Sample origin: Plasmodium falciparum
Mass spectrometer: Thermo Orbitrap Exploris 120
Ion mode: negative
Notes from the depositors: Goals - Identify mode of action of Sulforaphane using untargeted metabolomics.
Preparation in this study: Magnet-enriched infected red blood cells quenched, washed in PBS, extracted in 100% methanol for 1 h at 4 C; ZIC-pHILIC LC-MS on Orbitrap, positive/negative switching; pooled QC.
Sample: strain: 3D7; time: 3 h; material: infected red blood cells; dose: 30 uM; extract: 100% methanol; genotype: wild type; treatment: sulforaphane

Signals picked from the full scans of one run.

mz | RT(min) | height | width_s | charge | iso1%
229.083 | 11.76 | 8.9e6 | 13 | 1 | 9
147.030 | 11.85 | 8.6e6 | 11 | 1 | 5
117.019 | 11.85 | 2.4e6 | 22 | 1 | 4
129.019 | 11.85 | 8.7e5 | 11 | 1 | 6
576.344 | 11.85 | 7.4e5 | 12 | 1 | 27
140.012 | 11.88 | 2.0e6 | 12 | - | -
91.022 | 11.90 | 1.3e6 | 117 | - | -
515.328 | 11.93 | 1.5e6 | 20 | 1 | 16
322.045 | 11.93 | 8.4e5 | 11 | 1 | 9
94.981 | 11.96 | 2.8e6 | 5 | - | -
104.035 | 11.96 | 1.0e6 | 4 | - | -
757.424 | 11.97 | 1.1e6 | 13 | 1 | 39
317.058 | 11.97 | 9.1e5 | 10 | 1 | 8
739.498 | 11.97 | 9.0e5 | 21 | - | -
531.255 | 11.99 | 7.8e6 | 16 | 1 | 25
451.329 | 11.99 | 6.8e6 | 17 | 1 | 25
514.325 | 11.99 | 6.1e6 | 20 | - | -
225.161 | 11.99 | 2.6e6 | 25 | 1 | 13
513.329 | 11.99 | 2.0e6 | 17 | - | -
677.497 | 11.99 | 1.8e6 | 20 | 1 | 41
94.981 | 12.00 | 3.0e6 | 7 | - | -
104.035 | 12.02 | 2.6e6 | 5 | 1 | 3
96.970 | 12.03 | 2.1e6 | 4 | - | -
78.919 | 12.05 | 7.5e5 | 16 | - | -
78.959 | 12.06 | 2.0e6 | 4 | - | -
80.917 | 12.06 | 7.5e5 | 17 | - | -
96.970 | 12.08 | 1.1e7 | 4 | - | -
96.970 | 12.09 | 1.6e7 | 4 | - | -
194.946 | 12.09 | 7.6e6 | 4 | - | -
259.022 | 12.09 | 1.1e6 | 14 | 1 | 6
276.988 | 12.11 | 7.8e5 | 8 | - | -
375.161 | 12.14 | 8.0e5 | 10 | 1 | 15
176.936 | 12.15 | 8.4e6 | 8 | - | -
292.923 | 12.15 | 4.2e6 | 8 | - | -
314.905 | 12.15 | 2.3e6 | 11 | - | -
412.882 | 12.15 | 1.8e6 | 9 | - | -
445.053 | 12.15 | 1.3e6 | 11 | 1 | 13
96.970 | 12.17 | 3.4e7 | 3 | - | -
194.947 | 12.17 | 1.3e7 | 6 | - | -
532.841 | 12.17 | 1.2e6 | 10 | - | -
630.818 | 12.17 | 1.1e6 | 8 | - | -
78.959 | 12.19 | 6.6e6 | 4 | - | -
434.864 | 12.19 | 1.1e6 | 12 | - | -
96.970 | 12.20 | 3.6e7 | 11 | - | -
216.928 | 12.20 | 2.1e6 | 13 | - | -
652.800 | 12.20 | 1.2e6 | 10 | 1 | 5
198.918 | 12.20 | 8.7e5 | 14 | - | -
674.782 | 12.20 | 7.8e5 | 11 | - | -
78.959 | 12.22 | 6.2e6 | 5 | - | -
145.014 | 12.22 | 4.5e6 | 4 | - | -
336.887 | 12.22 | 1.2e6 | 14 | - | -
196.895 | 12.23 | 5.4e6 | 4 | - | -
554.823 | 12.23 | 1.2e6 | 12 | - | -
576.805 | 12.23 | 1.0e6 | 8 | - | -
456.846 | 12.23 | 9.7e5 | 13 | - | -
101.024 | 12.25 | 2.7e6 | 5 | 1 | 5
118.952 | 12.25 | 1.3e6 | 16 | - | -
238.910 | 12.25 | 9.0e5 | 12 | - | -
136.962 | 12.25 | 8.3e5 | 16 | - | -
478.828 | 12.26 | 8.1e5 | 7 | - | -
145.014 | 12.28 | 9.5e6 | 5 | 1 | 5
133.014 | 12.28 | 1.2e6 | 6 | - | -
260.892 | 12.28 | 9.0e5 | 9 | - | -
158.944 | 12.31 | 8.4e5 | 16 | - | -
514.325 | 12.32 | 3.4e6 | 7 | 1 | 25
487.306 | 12.32 | 1.3e6 | 7 | 1 | 28
224.916 | 12.34 | 1.1e6 | 16 | - | -
228.932 | 12.35 | 2.0e6 | 5 | - | -
264.908 | 12.35 | 7.3e5 | 17 | - | -
370.872 | 12.37 | 7.4e5 | 14 | - | -
436.844 | 12.40 | 7.7e5 | 14 | - | -
100.986 | 12.41 | 4.0e6 | 8 | - | -
564.791 | 12.41 | 7.4e5 | 9 | - | -
670.755 | 12.41 | 7.2e5 | 11 | 1 | 9
565.048 | 12.43 | 7.5e5 | 14 | 1 | 17
396.861 | 12.45 | 7.2e5 | 14 | - | -
188.939 | 12.46 | 2.4e6 | 6 | - | -
94.981 | 12.46 | 2.0e6 | 17 | - | -
122.968 | 12.48 | 4.6e6 | 7 | - | -
100.986 | 12.49 | 5.7e6 | 5 | - | -
116.929 | 12.51 | 1.9e6 | 4 | - | -
194.906 | 12.51 | 8.5e5 | 4 | - | -
166.957 | 12.60 | 1.7e6 | 11 | - | -
80.012 | 12.67 | 1.5e6 | 16 | - | -
166.957 | 12.70 | 2.2e6 | 7 | 1 | 3
184.968 | 12.73 | 4.2e6 | 16 | - | -
116.928 | 12.73 | 1.6e6 | 6 | - | -
144.975 | 12.76 | 1.5e6 | 29 | - | -
401.871 | 12.81 | 7.4e5 | 34 | - | -
122.968 | 12.83 | 1.1e7 | 5 | 1 | 1
100.986 | 12.83 | 9.7e6 | 5 | - | -
506.832 | 12.83 | 4.0e6 | 38 | 1 | 7
559.814 | 12.83 | 1.4e6 | 62 | - | -
632.793 | 12.83 | 1.3e6 | 63 | - | -
738.757 | 12.83 | 1.2e6 | 61 | - | -
334.896 | 12.84 | 1.4e7 | 38 | - | -
294.904 | 12.84 | 8.6e6 | 38 | 1 | 3
268.924 | 12.84 | 6.0e6 | 38 | 1 | 3
80.012 | 12.84 | 1.7e6 | 39 | - | -
400.868 | 12.86 | 1.6e7 | 38 | - | -
440.860 | 12.86 | 6.0e6 | 37 | 1 | 5
367.882 | 12.86 | 4.7e6 | 43 | - | -
824.725 | 12.86 | 3.4e6 | 57 | 1 | 10
685.775 | 12.86 | 1.5e6 | 60 | 1 | 14
184.968 | 12.87 | 5.4e6 | 8 | - | -
612.797 | 12.87 | 4.7e6 | 50 | - | -
206.950 | 12.87 | 4.7e6 | 40 | 1 | 2
312.914 | 12.87 | 4.6e6 | 37 | - | -
930.690 | 12.87 | 2.1e6 | 57 | 1 | 13
228.932 | 12.89 | 2.3e7 | 40 | - | -
122.968 | 12.89 | 1.2e7 | 14 | - | -
188.939 | 12.89 | 8.5e6 | 40 | - | -
140.978 | 12.89 | 7.7e6 | 44 | - | -
162.960 | 12.89 | 7.2e6 | 41 | - | -
347.886 | 12.89 | 4.9e6 | 39 | - | -
166.957 | 12.89 | 2.7e6 | 11 | 1 | 2
94.981 | 12.89 | 2.2e6 | 27 | - | -
546.825 | 12.90 | 2.4e6 | 41 | 1 | 7
908.705 | 12.92 | 7.2e5 | 56 | - | -
184.968 | 12.93 | 4.6e6 | 5 | 1 | 2
665.779 | 12.93 | 1.8e6 | 62 | 1 | 13
771.743 | 12.96 | 1.2e6 | 60 | - | -
579.811 | 12.96 | 9.7e5 | 60 | - | -
1036.654 | 12.96 | 9.0e5 | 52 | - | -
718.761 | 12.98 | 2.7e6 | 60 | 1 | 11
166.957 | 12.99 | 2.6e6 | 6 | - | -
877.707 | 12.99 | 7.9e5 | 57 | - | -
179.056 | 13.01 | 9.6e5 | 5 | 1 | 10
94.981 | 13.02 | 2.0e6 | 7 | - | -
791.739 | 13.05 | 9.6e5 | 60 | 1 | 14
179.056 | 13.08 | 1.3e6 | 5 | - | -
122.968 | 13.13 | 9.0e6 | 8 | - | -
194.906 | 13.19 | 9.7e5 | 4 | - | -
144.975 | 13.22 | 1.0e6 | 20 | - | -
100.986 | 13.27 | 6.5e6 | 14 | - | -
122.968 | 13.34 | 4.5e6 | 10 | - | -
100.986 | 13.42 | 4.2e6 | 6 | - | -
116.929 | 13.46 | 2.1e6 | 4 | - | -
116.929 | 13.54 | 7.5e5 | 4 | - | -
94.981 | 13.57 | 2.7e6 | 42 | - | -
194.906 | 13.74 | 5.2e6 | 5 | - | -
116.929 | 13.74 | 1.7e6 | 4 | - | -
569.265 | 13.74 | 1.3e6 | 6 | 1 | 31
195.906 | 13.74 | 7.7e5 | 5 | - | -
94.981 | 13.88 | 2.8e6 | 13 | - | -
133.014 | 13.94 | 3.2e6 | 11 | 1 | 4
94.981 | 13.94 | 2.7e6 | 7 | - | -
96.960 | 13.94 | 1.4e6 | 7 | - | -
194.906 | 13.95 | 2.6e6 | 4 | - | -
569.265 | 13.95 | 1.5e6 | 4 | 1 | 31
189.040 | 13.98 | 9.7e5 | 12 | 1 | 7
94.981 | 14.05 | 3.0e6 | 7 | - | -
514.325 | 14.11 | 7.3e6 | 31 | 1 | 25
487.306 | 14.12 | 2.2e6 | 30 | 1 | 24
94.981 | 14.15 | 2.9e6 | 8 | - | -
513.329 | 14.18 | 2.6e6 | 90 | - | -
194.906 | 14.22 | 9.7e5 | 3 | - | -
94.981 | 14.23 | 2.3e6 | 5 | - | -
91.022 | 14.25 | 1.1e6 | 51 | - | -
116.960 | 14.29 | 2.6e6 | 8 | - | -
451.329 | 14.32 | 1.0e7 | 70 | 1 | 25
89.024 | 14.32 | 1.4e6 | 122 | - | -
116.960 | 14.34 | 3.8e6 | 5 | - | -
94.981 | 14.35 | 2.4e6 | 5 | - | -
154.915 | 14.37 | 7.3e5 | 7 | - | -
739.498 | 14.40 | 7.6e5 | 94 | - | -
116.960 | 14.41 | 5.2e6 | 4 | - | -
95.986 | 14.41 | 3.0e6 | 10 | 1 | 2
677.497 | 14.45 | 2.5e6 | 46 | 1 | 39
94.981 | 14.45 | 2.1e6 | 6 | - | -
154.915 | 14.46 | 1.0e6 | 6 | - | -
116.960 | 14.51 | 6.0e6 | 9 | - | -
95.986 | 14.51 | 3.7e6 | 7 | - | -
292.828 | 14.51 | 1.7e6 | 32 | 1 | 3
236.861 | 14.52 | 5.1e6 | 26 | 1 | 2
160.949 | 14.52 | 2.5e6 | 27 | - | -
154.915 | 14.52 | 1.1e6 | 4 | - | -
336.817 | 14.52 | 9.2e5 | 30 | 1 | 4
116.960 | 14.54 | 6.6e6 | 16 | 1 | 1
72.970 | 14.54 | 2.6e6 | 17 | - | -
94.981 | 14.54 | 2.1e6 | 8 | - | -
139.976 | 14.54 | 1.6e6 | 25 | 1 | 3
198.905 | 14.54 | 1.1e6 | 23 | - | -
374.773 | 14.55 | 1.3e6 | 33 | - | -
72.970 | 14.60 | 2.3e6 | 13 | - | -
95.986 | 14.67 | 2.3e6 | 8 | - | -
94.981 | 14.83 | 3.0e6 | 7 | - | -
91.022 | 14.93 | 9.7e5 | 14 | - | -
94.981 | 14.95 | 3.4e6 | 6 | - | -
94.981 | 15.03 | 3.4e6 | 4 | - | -
514.324 | 15.04 | 3.8e6 | 28 | 1 | 24
225.161 | 15.04 | 2.8e6 | 119 | - | -
487.306 | 15.04 | 2.0e6 | 38 | 1 | 26
91.022 | 15.04 | 1.0e6 | 49 | - | -
194.906 | 15.07 | 2.4e6 | 4 | - | -
569.265 | 15.07 | 1.6e6 | 4 | 1 | 32
94.981 | 15.10 | 3.9e6 | 11 | - | -
89.024 | 15.15 | 1.4e6 | 25 | - | -
318.858 | 15.21 | 1.4e6 | 8 | - | -
94.981 | 15.23 | 3.8e6 | 9 | - | -
